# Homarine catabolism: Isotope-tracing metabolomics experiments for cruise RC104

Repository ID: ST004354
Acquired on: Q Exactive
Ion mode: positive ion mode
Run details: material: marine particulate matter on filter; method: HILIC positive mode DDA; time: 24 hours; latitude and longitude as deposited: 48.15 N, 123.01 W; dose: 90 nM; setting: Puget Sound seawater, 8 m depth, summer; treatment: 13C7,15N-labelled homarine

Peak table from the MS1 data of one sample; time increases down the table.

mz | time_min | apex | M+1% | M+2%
156.9839 | 11.98 | 1.2e4 | - | -
175.1077 | 11.98 | 9.6e3 | - | -
145.0495 | 11.98 | 8.3e3 | - | -
221.0233 | 11.98 | 7.4e3 | - | -
253.9648 | 11.98 | 7.0e3 | - | -
406.9171 | 11.98 | 6.6e3 | - | -
165.0702 | 12.01 | 4.3e4 | - | -
199.0060 | 12.01 | 1.8e4 | - | -
78.9563 | 12.01 | 1.4e4 | - | -
388.1811 | 12.03 | 6.3e4 | 16 | -
177.0246 | 12.03 | 2.2e4 | - | -
179.0104 | 12.03 | 1.3e4 | - | -
195.0227 | 12.03 | 1.2e4 | - | -
123.0489 | 12.03 | 9.2e3 | - | -
319.1134 | 12.05 | 3.8e4 | - | -
212.0343 | 12.05 | 1.2e4 | - | -
153.9577 | 12.05 | 1.2e4 | - | -
253.0607 | 12.05 | 1.0e4 | - | -
302.8688 | 12.05 | 8.8e3 | - | -
168.9460 | 12.05 | 8.0e3 | - | -
256.1654 | 12.05 | 8.0e3 | - | -
106.9719 | 12.05 | 7.8e3 | - | -
520.3547 | 12.05 | 7.3e3 | - | -
198.0172 | 12.05 | 7.2e3 | - | -
186.1853 | 12.05 | 6.8e3 | - | -
130.9329 | 12.08 | 3.3e4 | - | -
325.1127 | 12.08 | 3.0e4 | - | -
184.0030 | 12.08 | 1.1e4 | - | -
211.0002 | 12.08 | 1.1e4 | - | -
252.0266 | 12.08 | 8.8e3 | - | -
165.0509 | 12.08 | 8.7e3 | - | -
102.5359 | 12.08 | 8.5e3 | - | -
236.0739 | 12.08 | 7.8e3 | - | -
168.0437 | 12.10 | 3.0e4 | - | -
196.0567 | 12.10 | 1.0e4 | - | -
381.0703 | 12.10 | 9.3e3 | - | -
289.0082 | 12.10 | 8.9e3 | - | -
186.9609 | 12.10 | 7.1e3 | - | -
156.9906 | 12.13 | 5.4e4 | - | -
146.0754 | 12.13 | 4.6e4 | - | -
138.0549 | 12.13 | 4.2e4 | - | -
258.1100 | 12.13 | 3.8e4 | - | -
136.0618 | 12.13 | 3.7e4 | - | -
179.0736 | 12.13 | 3.4e4 | - | -
109.0814 | 12.13 | 1.2e4 | - | -
235.1287 | 12.13 | 1.2e4 | - | -
156.9841 | 12.13 | 9.6e3 | - | -
97.0288 | 12.13 | 9.6e3 | - | -
116.0345 | 12.13 | 7.3e3 | - | -
190.0710 | 12.15 | 2.5e4 | - | -
105.0680 | 12.15 | 1.7e4 | - | -
344.9553 | 12.15 | 1.5e4 | - | -
108.0843 | 12.15 | 1.2e4 | - | -
231.9829 | 12.15 | 1.0e4 | - | -
166.0710 | 12.15 | 8.8e3 | - | -
114.1154 | 12.17 | 1.5e4 | - | -
69.0342 | 12.17 | 1.3e4 | - | -
120.0810 | 12.20 | 1.6e4 | - | -
543.1227 | 12.20 | 1.3e4 | - | -
106.0529 | 12.20 | 1.3e4 | - | -
181.0306 | 12.22 | 1.9e4 | - | -
317.0185 | 12.22 | 1.3e4 | - | -
225.0158 | 12.22 | 8.4e3 | - | -
150.0137 | 12.25 | 8.5e3 | - | -
202.0710 | 12.25 | 7.6e3 | - | -
249.0158 | 12.27 | 6.3e4 | - | -
155.0427 | 12.27 | 4.3e4 | - | -
151.0638 | 12.27 | 3.4e4 | - | -
180.0618 | 12.27 | 2.2e4 | - | -
247.9817 | 12.27 | 2.0e4 | - | -
132.0547 | 12.27 | 1.7e4 | - | -
196.0394 | 12.27 | 1.7e4 | - | -
166.0862 | 12.27 | 1.6e4 | - | -
279.0590 | 12.27 | 1.5e4 | - | -
214.0062 | 12.27 | 1.5e4 | - | -
307.0062 | 12.27 | 1.4e4 | - | -
195.0878 | 12.27 | 9.5e3 | - | -
240.1422 | 12.27 | 6.7e3 | - | -
381.0792 | 12.30 | 7.1e4 | 11 | -
133.0610 | 12.30 | 4.9e4 | - | -
305.1705 | 12.30 | 1.0e4 | - | -
210.0973 | 12.30 | 7.5e3 | - | -
274.0684 | 12.32 | 4.3e4 | - | -
355.0423 | 12.32 | 4.2e4 | - | -
260.0269 | 12.32 | 3.8e4 | - | -
338.1821 | 12.32 | 3.0e4 | - | -
198.0526 | 12.32 | 2.6e4 | - | -
347.2034 | 12.32 | 1.7e4 | - | -
215.1456 | 12.32 | 1.3e4 | - | -
291.0496 | 12.32 | 1.1e4 | - | -
453.1006 | 12.32 | 9.0e3 | - | -
407.0674 | 12.32 | 7.5e3 | - | -
234.0770 | 12.34 | 5.3e4 | - | -
134.0633 | 12.34 | 5.2e4 | - | -
217.0602 | 12.34 | 4.1e4 | 22 | 20
250.0509 | 12.34 | 3.7e4 | - | -
295.0365 | 12.34 | 3.6e4 | - | -
401.0631 | 12.34 | 2.6e4 | - | -
195.0029 | 12.34 | 2.3e4 | - | -
310.1760 | 12.34 | 2.1e4 | - | -
339.0739 | 12.34 | 1.7e4 | - | -
254.0189 | 12.34 | 1.7e4 | - | -
226.0377 | 12.34 | 1.6e4 | - | -
207.9982 | 12.34 | 1.3e4 | - | -
544.1354 | 12.34 | 1.3e4 | - | -
431.1187 | 12.34 | 1.2e4 | - | -
242.0787 | 12.34 | 1.1e4 | - | -
360.0590 | 12.34 | 9.2e3 | - | -
423.0449 | 12.34 | 9.2e3 | - | -
296.0504 | 12.34 | 8.2e3 | - | -
245.0618 | 12.34 | 7.6e3 | - | -
146.9803 | 12.37 | 7.2e4 | - | -
106.0687 | 12.37 | 5.1e4 | - | -
87.0550 | 12.37 | 4.9e4 | - | -
161.1284 | 12.37 | 4.7e4 | - | -
366.1086 | 12.37 | 4.6e4 | 19 | -
186.0163 | 12.37 | 3.3e4 | - | -
339.0648 | 12.37 | 3.1e4 | - | -
85.0290 | 12.37 | 3.1e4 | - | -
480.1136 | 12.37 | 2.5e4 | - | -
232.0507 | 12.37 | 2.0e4 | - | -
295.1135 | 12.37 | 2.0e4 | - | -
338.0770 | 12.37 | 1.9e4 | - | -
197.0409 | 12.37 | 1.7e4 | - | -
147.5958 | 12.37 | 1.7e4 | - | -
175.0592 | 12.37 | 1.6e4 | - | -
385.0855 | 12.37 | 1.5e4 | - | -
176.0561 | 12.37 | 1.4e4 | - | -
148.5271 | 12.37 | 1.3e4 | - | -
409.1103 | 12.37 | 1.3e4 | - | -
239.0421 | 12.37 | 1.0e4 | - | -
323.0965 | 12.37 | 9.9e3 | - | -
144.1019 | 12.37 | 8.8e3 | - | -
273.0769 | 12.37 | 8.6e3 | - | -
230.0440 | 12.37 | 7.8e3 | - | -
355.3679 | 12.37 | 6.7e3 | - | -
168.0784 | 12.39 | 5.4e4 | - | -
87.0487 | 12.39 | 5.2e4 | - | -
317.0828 | 12.39 | 5.1e4 | - | -
134.0570 | 12.39 | 4.8e4 | - | -
103.0523 | 12.39 | 4.5e4 | - | -
272.1716 | 12.39 | 4.5e4 | - | -
107.0658 | 12.39 | 4.4e4 | - | -
60.0582 | 12.39 | 4.1e4 | - | -
131.0340 | 12.39 | 2.7e4 | - | -
80.0501 | 12.39 | 2.4e4 | - | -
322.1542 | 12.39 | 2.2e4 | - | -
317.0952 | 12.39 | 2.1e4 | - | -
340.2674 | 12.39 | 2.0e4 | - | -
303.1773 | 12.39 | 1.8e4 | - | -
118.0614 | 12.39 | 1.6e4 | - | -
132.0656 | 12.39 | 1.5e4 | - | -
548.1163 | 12.39 | 1.5e4 | - | -
376.1447 | 12.39 | 1.4e4 | - | -
322.0995 | 12.39 | 1.4e4 | - | -
502.0954 | 12.39 | 1.3e4 | - | -
176.0933 | 12.39 | 1.3e4 | - | -
155.0814 | 12.39 | 1.2e4 | - | -
486.1276 | 12.39 | 1.2e4 | - | -
377.0241 | 12.39 | 1.2e4 | - | -
172.0734 | 12.39 | 1.1e4 | - | -
262.1113 | 12.39 | 1.1e4 | - | -
105.0591 | 12.39 | 1.1e4 | - | -
177.0902 | 12.39 | 8.6e3 | - | -
319.0805 | 12.39 | 8.4e3 | - | -
275.0721 | 12.39 | 7.9e3 | - | -
172.0603 | 12.39 | 7.2e3 | - | -
142.0863 | 12.39 | 7.0e3 | - | -
268.0603 | 12.41 | 6.2e4 | 16 | -
252.0828 | 12.41 | 5.1e4 | - | -
543.1325 | 12.41 | 5.0e4 | - | -
135.0604 | 12.41 | 4.0e4 | - | -
88.0520 | 12.41 | 3.3e4 | - | -
244.1655 | 12.41 | 2.2e4 | - | -
133.0537 | 12.41 | 2.2e4 | - | -
270.1481 | 12.41 | 1.8e4 | - | -
334.0573 | 12.41 | 1.6e4 | - | -
309.1193 | 12.41 | 1.5e4 | - | -
82.0657 | 12.41 | 1.3e4 | - | -
198.0381 | 12.41 | 1.3e4 | - | -
173.0210 | 12.41 | 1.1e4 | - | -
107.0607 | 12.41 | 1.1e4 | - | -
106.0624 | 12.41 | 1.1e4 | - | -
339.0777 | 12.41 | 1.0e4 | - | -
384.1146 | 12.41 | 9.7e3 | - | -
381.1000 | 12.41 | 9.1e3 | - | -
211.1077 | 12.41 | 9.1e3 | - | -
518.0604 | 12.41 | 8.3e3 | - | -
134.0965 | 12.41 | 7.9e3 | - | -
255.0296 | 12.41 | 7.3e3 | - | -
345.0784 | 12.41 | 7.1e3 | - | -
211.0563 | 12.44 | 4.0e4 | - | -
294.1480 | 12.44 | 2.6e4 | - | -
193.0214 | 12.44 | 1.2e4 | - | -
361.0588 | 12.44 | 1.0e4 | - | -
524.0762 | 12.44 | 8.3e3 | - | -
250.0128 | 12.44 | 7.4e3 | - | -
230.2478 | 12.44 | 7.2e3 | - | -
261.1080 | 12.46 | 7.6e4 | - | -
374.2144 | 12.46 | 1.4e4 | - | -
